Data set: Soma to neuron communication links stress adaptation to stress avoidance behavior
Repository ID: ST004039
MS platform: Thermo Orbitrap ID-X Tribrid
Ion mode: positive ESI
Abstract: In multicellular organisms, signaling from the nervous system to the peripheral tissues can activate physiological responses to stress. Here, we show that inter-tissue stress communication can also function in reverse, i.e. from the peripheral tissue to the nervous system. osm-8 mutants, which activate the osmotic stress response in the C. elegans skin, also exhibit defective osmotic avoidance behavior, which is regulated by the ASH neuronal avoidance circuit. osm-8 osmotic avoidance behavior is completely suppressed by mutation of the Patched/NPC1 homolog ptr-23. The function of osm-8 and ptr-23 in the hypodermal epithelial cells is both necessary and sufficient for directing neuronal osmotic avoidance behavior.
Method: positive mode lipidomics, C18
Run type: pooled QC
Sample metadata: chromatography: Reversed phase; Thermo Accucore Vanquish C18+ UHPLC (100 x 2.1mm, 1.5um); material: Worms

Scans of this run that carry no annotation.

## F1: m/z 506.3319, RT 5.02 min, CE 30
dominant, >50%: m/z 88.112
intermediate, 10-50%: m/z 481.110,99.044,97.065

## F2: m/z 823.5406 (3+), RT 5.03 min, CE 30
dominant, >50%: m/z 823.542,184.073
minor, <10%: m/z 1435.898,1143.733,1143.236,1142.738,868.547,768.453,722.813,658.950,617.901,517.866,517.357,485.287,476.814,476.317,385.275,375.770,284.185,202.107,185.076,184.052

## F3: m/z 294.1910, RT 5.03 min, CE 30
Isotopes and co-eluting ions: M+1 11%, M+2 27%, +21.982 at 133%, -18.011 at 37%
dominant, >50%: m/z 166.266,65.516

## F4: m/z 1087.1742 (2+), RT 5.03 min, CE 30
dominant, >50%: m/z 1087.179,216.122
intermediate, 10-50%: m/z 1877.177,1309.780,758.885,581.373,499.301,413.761,408.825,298.202,285.181,231.378,202.107,166.159

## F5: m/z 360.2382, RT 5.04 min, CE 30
dominant, >50%: m/z 88.112
intermediate, 10-50%: m/z 132.903,119.087,113.060

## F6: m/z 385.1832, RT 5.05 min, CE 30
dominant, >50%: m/z 267.154,123.042,97.065,88.112
intermediate, 10-50%: m/z 107.877

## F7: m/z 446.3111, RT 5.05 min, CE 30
dominant, >50%: m/z 88.112
intermediate, 10-50%: m/z 151.409,79.715

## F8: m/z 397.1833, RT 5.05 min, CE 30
dominant, >50%: m/z 390.870,382.028,373.853,360.399,345.851,285.353,242.987,211.784,203.820,203.760,200.160,164.942,157.113,123.968,123.041,108.993,83.092,70.035,68.947,56.081,52.928,52.010

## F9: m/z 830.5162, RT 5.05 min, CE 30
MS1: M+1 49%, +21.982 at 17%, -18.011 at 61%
dominant, >50%: m/z 184.073
minor, <10%: m/z 821.422,647.458,643.672,620.406,369.338,341.307,202.108,185.076,144.103,125.000,123.116

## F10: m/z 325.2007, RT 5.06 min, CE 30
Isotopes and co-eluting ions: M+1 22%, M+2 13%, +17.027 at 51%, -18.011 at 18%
dominant, >50%: m/z 140.516,115.097,85.548

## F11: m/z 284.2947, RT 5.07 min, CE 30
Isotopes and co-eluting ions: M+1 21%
dominant, >50%: m/z 284.294
minor, <10%: m/z 180.846

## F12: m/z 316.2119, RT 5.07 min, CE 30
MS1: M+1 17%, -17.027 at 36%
dominant, >50%: m/z 316.214,274.678,165.662,116.171,102.091,75.056,65.491,51.343

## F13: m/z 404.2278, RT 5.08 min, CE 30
dominant, >50%: m/z 88.112
intermediate, 10-50%: m/z 143.480,95.002,62.069

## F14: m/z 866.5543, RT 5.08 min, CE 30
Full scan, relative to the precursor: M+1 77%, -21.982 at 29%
dominant, >50%: m/z 184.073
intermediate, 10-50%: m/z 683.468
minor, <10%: m/z 866.553,807.469,783.562,571.378,271.156,202.109,185.078,145.048

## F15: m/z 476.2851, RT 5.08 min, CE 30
dominant, >50%: m/z 88.112,59.060
intermediate, 10-50%: m/z 271.903,152.162,110.061

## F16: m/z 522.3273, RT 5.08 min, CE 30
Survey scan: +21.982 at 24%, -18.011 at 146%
dominant, >50%: m/z 139.082,88.112,59.583

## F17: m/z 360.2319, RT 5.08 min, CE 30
dominant, >50%: m/z 360.234,88.112
intermediate, 10-50%: m/z 107.933,99.044,59.936,54.936

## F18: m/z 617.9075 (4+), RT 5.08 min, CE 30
dominant, >50%: m/z 617.909
intermediate, 10-50%: m/z 868.560,859.556,762.493,717.964,585.368,543.116,486.290,476.319,375.768,335.231,334.728,284.186,202.107,184.170
minor, <10%: m/z 1086.581,534.031,318.190,216.098

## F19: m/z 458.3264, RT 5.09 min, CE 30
dominant, >50%: m/z 88.112,57.070
intermediate, 10-50%: m/z 301.179,245.116,59.060

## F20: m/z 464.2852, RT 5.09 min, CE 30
dominant, >50%: m/z 74.096
intermediate, 10-50%: m/z 102.127,88.112,87.042

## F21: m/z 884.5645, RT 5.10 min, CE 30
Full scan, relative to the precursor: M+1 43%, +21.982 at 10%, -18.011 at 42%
dominant, >50%: m/z 184.073
minor, <10%: m/z 701.469,187.116,146.982,125.001,106.124

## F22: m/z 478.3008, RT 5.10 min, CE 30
dominant, >50%: m/z 88.112
minor, <10%: m/z 287.390,206.134,168.661,143.254,56.983,51.116

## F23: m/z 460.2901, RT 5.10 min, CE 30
dominant, >50%: m/z 119.085
intermediate, 10-50%: m/z 159.068,110.095,102.127,88.112,59.060

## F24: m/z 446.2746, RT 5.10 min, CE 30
dominant, >50%: m/z 88.112
intermediate, 10-50%: m/z 407.195,366.902,72.929,70.064

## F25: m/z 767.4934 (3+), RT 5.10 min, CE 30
dominant, >50%: m/z 767.498,184.073
intermediate, 10-50%: m/z 1001.636,982.597,695.789,485.286,476.320,285.183,284.187,216.123,202.107
minor, <10%: m/z 1058.646,1058.133,1002.144,869.559,628.755,618.414,567.373,432.789,367.260,334.728,185.076

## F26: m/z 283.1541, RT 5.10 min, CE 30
dominant, >50%: m/z 283.151,146.879,109.101

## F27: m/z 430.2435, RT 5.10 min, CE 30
dominant, >50%: m/z 88.112
intermediate, 10-50%: m/z 295.211,289.339,93.879,90.102,68.905

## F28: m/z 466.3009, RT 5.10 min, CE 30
dominant, >50%: m/z 438.707,297.945,147.984,122.052,97.065,79.108

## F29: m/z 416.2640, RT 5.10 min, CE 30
dominant, >50%: m/z 88.112
intermediate, 10-50%: m/z 166.884,102.128,87.930,62.994

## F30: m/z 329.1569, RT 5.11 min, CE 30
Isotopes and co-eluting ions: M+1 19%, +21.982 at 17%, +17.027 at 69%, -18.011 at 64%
dominant, >50%: m/z 119.674,62.808
